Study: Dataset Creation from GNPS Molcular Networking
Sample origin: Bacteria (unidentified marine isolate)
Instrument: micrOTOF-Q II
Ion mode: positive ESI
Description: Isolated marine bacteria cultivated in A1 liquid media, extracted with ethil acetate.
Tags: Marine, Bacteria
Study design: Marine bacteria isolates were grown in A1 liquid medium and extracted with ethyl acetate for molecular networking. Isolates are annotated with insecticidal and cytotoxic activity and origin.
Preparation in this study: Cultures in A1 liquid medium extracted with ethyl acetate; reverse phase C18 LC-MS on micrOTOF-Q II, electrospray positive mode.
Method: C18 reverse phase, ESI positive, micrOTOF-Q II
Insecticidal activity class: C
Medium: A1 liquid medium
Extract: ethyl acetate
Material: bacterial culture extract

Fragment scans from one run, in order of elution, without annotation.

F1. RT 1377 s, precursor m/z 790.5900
Tall [above 30% of base peak] | 775.5427, 790.5956
Medium [10-30%] | 292.2087, 773.5693
Short [below 10%] | 97.0566, 133.0847, 274.2335, 293.2137, 309.1870, 337.2363, 349.2574, 354.2273, 465.3467, 466.3401, 538.2953, 551.2034, 581.4091, 603.5518, 719.4072, 740.5891, 776.2753, 776.5128

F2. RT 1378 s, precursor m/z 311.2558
Tall [above 30% of base peak] | 105.0705, 109.1072, 111.0875, 263.2319, 275.1950, 277.2233, 291.2384
Medium [10-30%] | 91.0467, 95.0724, 121.0728, 129.0664, 133.1116, 155.0928, 156.0960, 256.2143, 259.2054, 264.2340, 279.2276, 282.1196, 292.2210, 295.2205, 295.2897

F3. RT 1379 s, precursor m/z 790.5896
Tall [above 30% of base peak] | 775.5540, 790.5948
Medium [10-30%] | 133.0777, 773.5547, 774.5356
Short [below 10%] | 115.0680, 117.0958, 291.2180, 300.2894, 349.2594, 355.2883, 379.2339, 403.1093, 407.2884, 408.3059, 502.3456, 541.3875, 735.4405, 757.5159, 768.2580, 776.5190, 776.7780

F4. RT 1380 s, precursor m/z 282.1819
Tall [above 30% of base peak] | 282.1832
Medium [10-30%] | 130.0621
Short [below 10%] | 91.0492, 99.0202, 103.0475, 105.0519, 109.1014, 110.0596, 116.0597, 119.0814, 128.0512, 131.0753, 156.0798, 158.1090, 167.0673, 236.7761, 254.1884, 255.1943, 265.9516, 266.1611, 267.2256, 280.2381

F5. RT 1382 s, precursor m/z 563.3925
Tall [above 30% of base peak] | 307.2577, 410.2694, 428.2738, 429.2958
Medium [10-30%] | 95.0807, 105.0633, 117.0632, 130.0371, 261.0805, 270.0388, 295.2187, 321.1764, 322.2468, 335.2392, 369.2295, 380.2864, 384.4169, 413.2476, 430.2913, 492.2701, 529.3592, 561.3111

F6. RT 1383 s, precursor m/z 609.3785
Tall [above 30% of base peak] | 105.0679, 373.2173
Medium [10-30%] | 106.0730, 319.1863, 412.2747, 441.4191, 576.4177, 607.3746
Short [below 10%] | 129.0622, 131.0743, 147.0790, 295.6870, 298.0769, 339.2566, 353.2336, 411.2625, 428.2828, 457.3129, 471.2720, 564.1707, 575.3651, 591.3751

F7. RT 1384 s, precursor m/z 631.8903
Tall [above 30% of base peak] | 105.0656, 307.2515, 319.2461, 410.2697, 412.2822, 413.2787, 430.2873, 576.3683, 594.3819, 629.4947
Medium [10-30%] | 115.0587, 317.2044, 335.2379, 342.1654, 361.1660, 411.2763, 509.1451, 522.3867, 577.3461, 595.3737, 612.4871, 630.3156

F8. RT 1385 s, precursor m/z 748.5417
Tall [above 30% of base peak] | 748.5404
Medium [10-30%] | 345.1488, 731.5042, 732.5222
Short [below 10%] | 285.1485, 309.2162, 327.1910, 349.2129, 358.1516, 365.1030, 373.1986, 421.3024, 423.3106, 427.2528, 477.2475, 482.3389, 510.2578, 563.2629, 733.5115, 745.4468, 746.4393, 746.5689

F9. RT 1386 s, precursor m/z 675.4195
Tall [above 30% of base peak] | 105.0660, 270.0395, 537.4890
Medium [10-30%] | 133.0874, 331.1791, 339.1936, 368.1896, 374.2127, 381.2420, 425.2144, 512.3218, 541.3052, 547.3373, 619.3891, 673.4249, 675.4211
Short [below 10%] | 297.6794, 313.1866, 329.1891, 380.2636, 404.1587, 472.2815

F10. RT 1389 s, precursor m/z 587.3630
Tall [above 30% of base peak] | 105.0678
Medium [10-30%] | 119.0829, 121.0603, 374.1971, 571.4438
Short [below 10%] | 106.0777, 109.0949, 291.2416, 292.1637, 316.0964, 325.1335, 329.2158, 341.1864, 373.2451, 400.2849, 452.2710, 453.2501, 479.3141, 481.3813, 568.4772, 569.4192, 585.3308

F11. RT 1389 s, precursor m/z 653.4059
Tall [above 30% of base peak] | 105.0683
Medium [10-30%] | 106.0717, 130.0396, 373.2147
Short [below 10%] | 103.0597, 133.0812, 269.1369, 270.1477, 291.2385, 297.1707, 319.1064, 327.1987, 329.1742, 386.2716, 455.3322, 463.2478, 483.3385, 592.3381, 634.4078, 635.4113, 651.3148, 653.4129

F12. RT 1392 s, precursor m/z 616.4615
Tall [above 30% of base peak] | 105.0661, 291.2403, 355.2679, 459.2770, 599.4224, 616.4706
Medium [10-30%] | 91.0510, 109.1128, 287.1924, 294.1677, 302.1666, 356.2603, 373.4473, 405.1708, 407.2342, 415.2631, 416.2514, 523.3131, 563.3847, 598.3873, 613.3666, 614.2122

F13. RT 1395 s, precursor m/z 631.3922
Tall [above 30% of base peak] | 105.0685
Medium [10-30%] | 106.0696
Short [below 10%] | 103.0520, 269.1546, 291.2540, 295.1638, 308.1767, 315.1816, 317.2177, 335.2429, 338.2157, 339.2085, 353.2242, 359.1904, 373.2160, 411.2694, 485.2846, 497.3487, 552.3597, 576.3483, 577.3640, 629.4514

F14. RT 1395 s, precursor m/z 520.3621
Tall [above 30% of base peak] | 430.2943, 431.2982
Medium [10-30%] | 355.2599, 412.2829
Short [below 10%] | 95.0820, 105.0677, 107.0865, 119.0891, 131.0913, 133.0984, 263.1725, 267.2096, 270.0731, 288.0916, 319.2397, 337.2483, 338.2600, 356.2654, 404.1265, 413.2854, 432.2997, 502.3547

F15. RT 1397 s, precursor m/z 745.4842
Tall [above 30% of base peak] | 379.1960
Medium [10-30%] | 105.0673, 361.1847, 362.1730, 380.1992, 745.4771
Short [below 10%] | 101.0664, 109.0970, 129.0651, 234.1083, 251.1305, 256.2611, 344.1563, 345.1460, 346.1523, 363.1757, 367.2929, 368.2931, 381.1906, 495.3506, 728.4647, 743.4739

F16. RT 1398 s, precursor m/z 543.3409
Tall [above 30% of base peak] | 105.0681
Medium [10-30%] | 543.3434
Short [below 10%] | 103.0513, 106.0692, 119.1146, 129.0777, 133.0811, 175.1600, 177.1141, 251.0589, 269.1413, 292.0520, 313.1833, 353.2064, 355.2600, 356.2701, 371.2516, 407.2226, 417.2364, 454.2474, 525.3223, 541.3616

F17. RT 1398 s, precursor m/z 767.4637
Tall [above 30% of base peak] | 767.4681
Short [below 10%] | 130.0401, 291.2371, 297.1158, 316.2623, 338.2601, 389.2624, 401.1762, 402.1815, 406.2997, 407.2831, 451.2354, 452.2071, 454.2823, 489.3357, 490.3225, 535.3238, 542.3300, 590.2803, 663.4069, 751.4356, 765.5998

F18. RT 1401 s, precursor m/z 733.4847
Tall [above 30% of base peak] | 591.5306, 733.4809
Medium [10-30%] | 592.5390
Short [below 10%] | 109.0988, 124.0360, 279.1009, 280.2667, 283.1639, 338.2596, 367.1933, 389.2828, 394.2532, 407.3048, 419.2169, 489.3292, 490.3386, 518.3187, 593.5396, 618.3711, 663.3979, 730.5403, 731.5152

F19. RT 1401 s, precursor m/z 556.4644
Tall [above 30% of base peak] | 556.4664
Medium [10-30%] | 504.3433
Short [below 10%] | 91.0427, 100.0751, 105.0645, 110.0595, 269.1653, 309.2060, 338.2600, 339.2403, 349.2304, 412.3970, 413.2911, 414.2913, 423.2922, 505.3598, 521.3043, 522.3602, 523.3444, 539.4493, 554.3199, 554.4229

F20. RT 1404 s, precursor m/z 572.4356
Tall [above 30% of base peak] | 415.2524, 555.4119, 556.4081
Medium [10-30%] | 105.0727, 132.0430, 518.3648, 570.3488
Short [below 10%] | 109.0975, 117.0862, 150.0596, 267.1721, 273.2497, 274.2433, 283.1736, 309.1885, 330.1719, 338.2684, 373.2487, 416.3055, 503.3372, 511.3849, 519.3591

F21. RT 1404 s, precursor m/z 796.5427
Tall [above 30% of base peak] | 796.5417
Medium [10-30%] | 780.5067, 781.5169
Short [below 10%] | 264.0280, 270.0376, 277.2073, 280.1392, 295.2179, 308.2505, 324.1008, 338.2578, 385.8996, 416.3584, 424.1481, 445.2844, 481.2817, 482.2645, 483.2890, 497.2559, 585.7369, 765.8956, 779.5427

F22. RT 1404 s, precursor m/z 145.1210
Tall [above 30% of base peak] | 112.0161, 113.0276
Medium [10-30%] | 100.0737, 126.0312

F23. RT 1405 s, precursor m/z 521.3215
Tall [above 30% of base peak] | 105.0681, 270.0724, 412.2844, 430.2913
Medium [10-30%] | 91.0508, 288.0839, 300.0781, 344.0786, 355.2635, 356.2540, 357.2772, 373.2143, 404.1275, 431.3030, 501.3185
Short [below 10%] | 107.0942, 288.1893, 341.1931, 368.3109, 448.3028, 483.3148, 486.3445

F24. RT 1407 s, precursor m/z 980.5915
Tall [above 30% of base peak] | 106.0682, 980.5920
Medium [10-30%] | 105.0767, 133.0842, 428.2432, 490.2922, 576.3653, 964.5571
Short [below 10%] | 101.0551, 121.0622, 147.0885, 148.0818, 274.1817, 407.1821, 471.2953, 491.3165, 517.2505, 520.1674, 559.2750, 560.4174, 577.3593, 627.3754

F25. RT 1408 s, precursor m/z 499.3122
Tall [above 30% of base peak] | 103.0540, 105.0664, 483.3782
Medium [10-30%] | 109.0998, 121.0635, 130.0372, 133.0885, 147.0780, 295.2010, 309.1855, 329.1827, 335.2033, 353.2196, 356.3098, 375.2234, 480.3323, 497.2984
Short [below 10%] | 108.0849, 279.0087, 325.0737, 453.1971, 460.0935

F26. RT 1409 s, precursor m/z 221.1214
Tall [above 30% of base peak] | 91.0512, 102.0413, 103.0491, 104.0603, 105.0669, 115.0552, 117.0787, 118.9709, 121.0666, 131.0522, 141.1086, 146.0911, 149.0538, 217.1335
Medium [10-30%] | 93.0591, 104.9959, 149.9762, 189.0041
Short [below 10%] | 133.0607

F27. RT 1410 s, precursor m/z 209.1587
Tall [above 30% of base peak] | 98.0523, 115.0521
Medium [10-30%] | 89.0328, 91.0466, 93.0599, 95.0783, 97.0285, 105.0850, 107.0765, 109.0980, 121.0911, 135.0522, 169.0650, 192.0775
Short [below 10%] | 135.1599

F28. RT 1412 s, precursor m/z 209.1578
Tall [above 30% of base peak] | 91.0519, 93.0643, 98.0511, 99.0406, 103.0504, 104.0537, 107.0468, 107.0863, 109.0692, 110.9579, 116.0546, 121.0935, 131.0821
Medium [10-30%] | 105.0676, 108.0837, 123.1381
Short [below 10%] | 115.0470, 117.0661, 136.9895

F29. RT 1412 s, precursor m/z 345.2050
Tall [above 30% of base peak] | 91.0512, 95.0795, 97.0206, 105.0644, 107.0776, 109.0953, 121.0650, 123.1151, 163.1471, 343.2105
Medium [10-30%] | 93.0665, 97.0959, 113.0525, 116.0701, 120.0781, 124.1202, 125.1055, 164.1492, 259.1327, 279.2392, 291.1013, 299.1750

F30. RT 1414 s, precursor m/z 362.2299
Tall [above 30% of base peak] | 91.0507, 107.0822, 109.0982, 121.0924, 123.1128, 149.1290, 163.1478
Medium [10-30%] | 93.0646, 95.0805, 97.0264, 103.0526, 105.0688, 111.1102, 117.0671, 119.0831, 125.0602, 131.0836, 135.0902, 139.0762, 191.1463, 209.1559
Short [below 10%] | 153.0908

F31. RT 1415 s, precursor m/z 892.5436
Tall [above 30% of base peak] | 105.0656, 147.1187, 316.1190, 367.1867, 368.1940, 411.2456, 427.2408, 428.2906, 439.2626, 467.3035, 473.1092, 480.9880, 490.3553, 496.2734, 580.1556, 640.3344, 647.3541, 656.3391, 773.6646, 852.4854, 860.3472, 892.5328

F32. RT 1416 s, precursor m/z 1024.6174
Tall [above 30% of base peak] | 105.0677, 1024.6189
Short [below 10%] | 103.0489, 106.0748, 121.0648, 131.0654, 133.0816, 269.1431, 368.1848, 373.2076, 374.2305, 383.2070, 488.3477, 544.2902, 590.3418, 653.9703, 681.1898, 718.2763, 1007.5797, 1007.7936, 1008.5815, 1009.5959

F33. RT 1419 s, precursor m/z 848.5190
Tall [above 30% of base peak] | 105.0735, 106.0760, 121.0663, 147.0768, 832.4797, 833.4897, 848.5313
Medium [10-30%] | 103.0423, 133.0893, 286.1622, 308.2146, 355.0826, 360.0644, 374.2155, 379.2018, 432.2946, 445.3845, 513.3745, 534.2225, 814.4599, 834.4813, 846.4762

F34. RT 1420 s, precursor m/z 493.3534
Tall [above 30% of base peak] | 105.0735, 335.2317, 353.2424, 371.2558
Medium [10-30%] | 103.0515, 120.0879, 130.0524, 283.1994, 293.2121, 296.2162, 354.2499, 355.2604, 372.2591, 373.2608, 418.2909, 490.4600, 491.2683
Short [below 10%] | 99.0724, 311.1892, 343.1234, 446.2239, 477.2632

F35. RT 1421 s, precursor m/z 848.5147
Tall [above 30% of base peak] | 105.0669, 832.4969, 848.5137
Medium [10-30%] | 106.0750, 107.0714, 133.0869, 147.0785, 149.0977, 313.1799, 327.1808, 344.2508, 367.1920, 369.2351, 373.2230, 483.2704, 497.2856, 831.4794, 833.4847, 834.4988
Short [below 10%] | 121.0665, 282.0648, 832.6932

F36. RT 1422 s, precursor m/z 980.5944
Tall [above 30% of base peak] | 105.0693, 980.6005
Medium [10-30%] | 106.0698, 373.2005, 964.5731
Short [below 10%] | 100.0521, 121.0647, 131.0833, 133.0807, 327.1656, 355.2310, 418.2378, 442.1549, 471.2600, 473.2993, 478.2997, 525.2753, 538.2092, 618.3014, 924.9723, 963.5908, 965.5685

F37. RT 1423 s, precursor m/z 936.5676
Tall [above 30% of base peak] | 105.0675, 121.0594, 921.5400
Medium [10-30%] | 106.0773, 133.0901, 160.0796, 293.2085, 373.2216, 426.0811, 428.2913, 429.2577, 476.2475, 527.3901, 545.3412, 549.3049, 551.3394, 570.3519, 638.3867, 750.7048, 818.4902, 920.5656, 922.6072

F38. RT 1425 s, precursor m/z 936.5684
Tall [above 30% of base peak] | 105.0699, 549.3161, 920.5323
Medium [10-30%] | 91.0504, 106.0717, 133.0834, 341.1824, 374.2156, 395.2130, 403.1341, 413.2487, 413.3632, 414.2193, 424.0347, 449.3138, 526.4131, 533.3313, 544.3718, 545.3646, 636.2171, 816.4820, 921.5297

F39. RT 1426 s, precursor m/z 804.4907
Tall [above 30% of base peak] | 105.0690, 788.4745, 804.4890
Medium [10-30%] | 353.2099, 684.3882, 787.4514
Short [below 10%] | 103.0459, 106.0714, 295.0676, 299.1655, 309.1875, 313.1733, 328.2244, 374.2165, 401.2130, 549.3103, 551.3406, 595.3485, 683.3948, 744.4122, 770.3884, 789.4950

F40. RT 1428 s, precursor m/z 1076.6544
Tall [above 30% of base peak] | 549.3187, 550.3215
Medium [10-30%] | 413.2653
Short [below 10%] | 355.2591, 356.2680, 414.2680, 545.3586, 551.3264, 552.3298, 1076.6523

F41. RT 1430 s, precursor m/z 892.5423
Tall [above 30% of base peak] | 105.0651
Medium [10-30%] | 106.0701, 133.0875, 134.0827, 356.2589, 367.1815, 413.2666, 549.3187, 550.3210, 876.5179, 877.5165, 878.5311
Short [below 10%] | 368.2023, 446.2501, 471.2435, 496.2793, 544.3436, 545.1924, 691.4108, 773.4241, 805.9992, 877.8420

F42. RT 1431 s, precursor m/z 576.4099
Tall [above 30% of base peak] | 447.2530, 559.3813, 560.3835, 576.4169
Medium [10-30%] | 277.2195, 321.2474, 355.2634, 443.2723
Short [below 10%] | 91.0467, 105.0635, 121.0666, 133.0904, 283.1733, 298.1454, 303.2276, 323.1938, 433.2610, 446.8100, 448.2686, 499.2695, 561.3951, 574.2753

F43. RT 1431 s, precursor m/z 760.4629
Tall [above 30% of base peak] | 105.0667, 743.4375, 760.4637
Medium [10-30%] | 373.2149, 744.4395
Short [below 10%] | 103.0476, 106.0752, 121.0634, 131.0822, 133.0859, 147.0753, 265.1609, 309.1968, 313.1730, 314.1720, 328.1776, 417.2285, 611.3643, 639.3769, 640.3784, 745.4616, 758.5658

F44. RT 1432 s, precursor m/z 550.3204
Tall [above 30% of base peak] | 413.2653, 550.3190
Medium [10-30%] | 414.2617
Short [below 10%] | 105.0557, 133.0927, 259.2133, 284.0411, 307.2697, 353.2427, 355.2776, 356.2592, 357.2626, 358.2662, 375.3093, 376.3340, 392.1855, 415.2664, 431.2858, 455.2922, 547.3315, 548.3046, 548.5441

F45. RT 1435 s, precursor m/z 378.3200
Tall [above 30% of base peak] | 145.1212, 271.2011, 343.2636
Medium [10-30%] | 95.0794, 109.0627, 110.0516, 127.1083, 133.0918, 291.1566, 303.1985, 325.2637, 344.2522, 361.2992, 376.3690
Short [below 10%] | 105.0727, 107.0790, 111.0595, 123.0679, 132.0374, 229.2002, 307.2533, 362.2936

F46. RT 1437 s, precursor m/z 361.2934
Tall [above 30% of base peak] | 105.0368, 293.2087
Medium [10-30%] | 91.0508, 106.0363, 107.0901, 109.1175, 111.0804, 122.1050, 123.0611, 159.1281, 164.0777, 275.2079, 283.2430, 294.2369, 295.2265, 345.1982, 359.1424
Short [below 10%] | 99.0143, 103.0603, 271.0875, 300.1971, 321.0562

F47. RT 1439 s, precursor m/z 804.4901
Tall [above 30% of base peak] | 105.0682, 788.4679, 804.4859
Medium [10-30%] | 106.0735, 787.4590
Short [below 10%] | 103.0531, 119.0788, 121.0661, 131.0755, 147.0763, 309.1888, 310.1872, 365.2378, 371.2462, 373.2110, 374.2174, 417.2614, 427.2386, 683.3984, 684.3906, 685.4007, 789.4800

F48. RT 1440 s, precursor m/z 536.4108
Tall [above 30% of base peak] | 307.2642
Medium [10-30%] | 308.2678, 325.2709, 501.3741
Short [below 10%] | 95.0832, 96.0839, 99.0381, 105.0698, 109.0965, 111.1137, 133.0914, 263.2494, 309.2618, 326.2661, 327.2874, 337.2643, 355.2548, 371.2521, 414.2968, 415.2864, 431.3110, 502.3818

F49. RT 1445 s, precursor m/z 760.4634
Tall [above 30% of base peak] | 105.0674, 743.4355, 760.4620
Medium [10-30%] | 639.3711, 744.4407
Short [below 10%] | 106.0720, 121.0645, 133.0843, 309.1948, 313.1838, 353.2132, 359.1949, 373.2152, 374.2111, 397.2367, 417.2493, 515.3408, 640.3728, 641.3981, 699.4035, 745.4443, 746.4558

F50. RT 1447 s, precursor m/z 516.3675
Tall [above 30% of base peak] | 309.2506, 445.3118, 463.3235
Medium [10-30%] | 310.2741, 327.2727, 446.3158, 464.3032
Short [below 10%] | 103.0495, 107.0794, 109.0975, 117.0783, 270.0843, 327.1278, 329.2642, 341.3035, 355.2777, 356.2731, 375.2838, 447.3018, 453.2796, 477.3932, 514.3569

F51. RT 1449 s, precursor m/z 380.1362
Tall [above 30% of base peak] | 380.1394
Medium [10-30%] | 293.1075, 320.1164
Short [below 10%] | 99.0224, 105.0022, 105.0661, 210.0712, 263.1324, 267.1136, 292.0924, 294.1039, 311.2761, 317.0731, 318.1005, 319.1089, 320.2493, 321.1182, 336.1056, 348.1031, 349.1145, 353.1193, 354.1227

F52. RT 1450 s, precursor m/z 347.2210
Tall [above 30% of base peak] | 105.0717, 120.0778, 129.0483
Medium [10-30%] | 95.0925, 107.0851, 109.1075, 110.1048, 140.1104, 162.8851, 175.1471, 180.8015, 189.1666, 219.2459, 260.2266, 262.2552, 278.2137, 279.2298, 293.2294, 295.0598, 302.1968, 313.2441, 316.0986

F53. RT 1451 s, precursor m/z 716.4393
Tall [above 30% of base peak] | 105.0677, 595.3480, 699.4086, 716.4393
Medium [10-30%] | 596.3492, 700.4136
Short [below 10%] | 103.0514, 106.0735, 121.0627, 133.0843, 309.1888, 327.2007, 357.2045, 369.1945, 373.2169, 374.2130, 417.2419, 463.2724, 471.2643, 491.2854, 597.3559, 701.4266

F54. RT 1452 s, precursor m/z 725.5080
Tall [above 30% of base peak] | 117.0677, 131.0865, 380.1375, 725.5109
Medium [10-30%] | 102.0864, 118.0766, 274.0798, 299.0923, 303.1920, 321.1516, 331.7381, 339.2496, 356.1977, 369.2041, 517.3900, 535.4261, 538.4775, 590.3821, 647.1778, 708.4909, 722.4078, 723.4327

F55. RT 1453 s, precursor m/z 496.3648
Tall [above 30% of base peak] | 355.2614
Medium [10-30%] | 130.0446, 356.2736
Short [below 10%] | 105.0646, 109.1026, 113.0164, 115.0549, 117.0629, 118.0704, 119.0806, 253.1326, 278.2083, 284.1427, 295.2337, 319.2310, 337.2506, 355.9630, 357.2695, 373.2813, 374.3029, 443.3135, 494.3103

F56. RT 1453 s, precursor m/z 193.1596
Tall [above 30% of base peak] | 97.0583
Medium [10-30%] | 91.0519, 95.0776, 104.0452, 109.0685, 119.0859, 120.0325
Short [below 10%] | 64.9331

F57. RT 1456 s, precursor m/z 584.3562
Tall [above 30% of base peak] | 414.3002
Medium [10-30%] | 105.0708, 359.2067, 415.3087, 463.2656, 567.3372
Short [below 10%] | 106.0712, 107.0836, 121.0614, 270.0537, 306.2220, 308.2509, 339.2679, 360.2051, 361.2823, 373.2123, 416.2892, 430.3050, 432.2957, 464.2621, 550.3580, 568.3260

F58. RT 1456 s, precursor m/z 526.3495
Tall [above 30% of base peak] | 105.0663, 355.2628, 373.2771
Medium [10-30%] | 109.1052, 119.0969, 253.1827, 289.1208, 335.2344, 337.2636, 351.2461, 353.2361, 356.2719, 357.2744, 369.2324, 370.2408, 371.2540, 374.2736, 421.2305, 489.3288, 491.3116, 511.3238, 524.3522

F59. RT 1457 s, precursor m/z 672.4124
Tall [above 30% of base peak] | 105.0683, 551.3210, 655.3810, 656.3853, 672.4116
Medium [10-30%] | 106.0718, 373.2120, 552.3261
Short [below 10%] | 103.0545, 117.0799, 121.0598, 133.0806, 269.1514, 313.1738, 329.1946, 374.2217, 417.2375, 445.2531, 447.2577, 553.3204, 611.3445, 657.3896

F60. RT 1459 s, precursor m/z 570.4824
Tall [above 30% of base peak] | 105.0693, 534.3571, 535.3589
Medium [10-30%] | 412.2804, 414.2975, 516.3475, 552.3657, 570.4767
Short [below 10%] | 103.0504, 106.0746, 107.0857, 131.0865, 337.2535, 338.2643, 339.2642, 355.2540, 413.2821, 415.3038, 416.2983, 517.3420, 536.3619, 553.3734

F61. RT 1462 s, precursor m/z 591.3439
Tall [above 30% of base peak] | 591.3447
Medium [10-30%] | 454.2891, 455.2915
Short [below 10%] | 106.1074, 107.0783, 129.0586, 130.0420, 133.0702, 270.0312, 289.2439, 291.2282, 295.2039, 309.8138, 353.2395, 355.2587, 365.1646, 371.2451, 400.3280, 416.3038, 457.3173, 459.1928, 589.3466

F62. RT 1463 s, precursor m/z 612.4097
Tall [above 30% of base peak] | 105.0707, 265.1685, 373.2526, 393.2587, 476.2752, 560.4089, 578.3674
Medium [10-30%] | 91.0488, 296.0830, 306.0902, 316.1434, 343.1411, 344.2511, 353.2343, 365.2459, 394.2863, 397.4060, 408.1964, 414.3117, 423.2747, 463.3088, 597.3191

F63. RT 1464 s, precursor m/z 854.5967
Tall [above 30% of base peak] | 240.0968, 269.2148, 293.0937, 316.0990, 330.2336, 343.1386, 373.2639, 416.1603, 423.2648, 465.3339, 466.2976, 470.2462, 479.2939, 502.3368, 503.3304, 549.3228, 549.4548, 686.2613, 689.8280, 721.4531, 820.4012, 854.5992
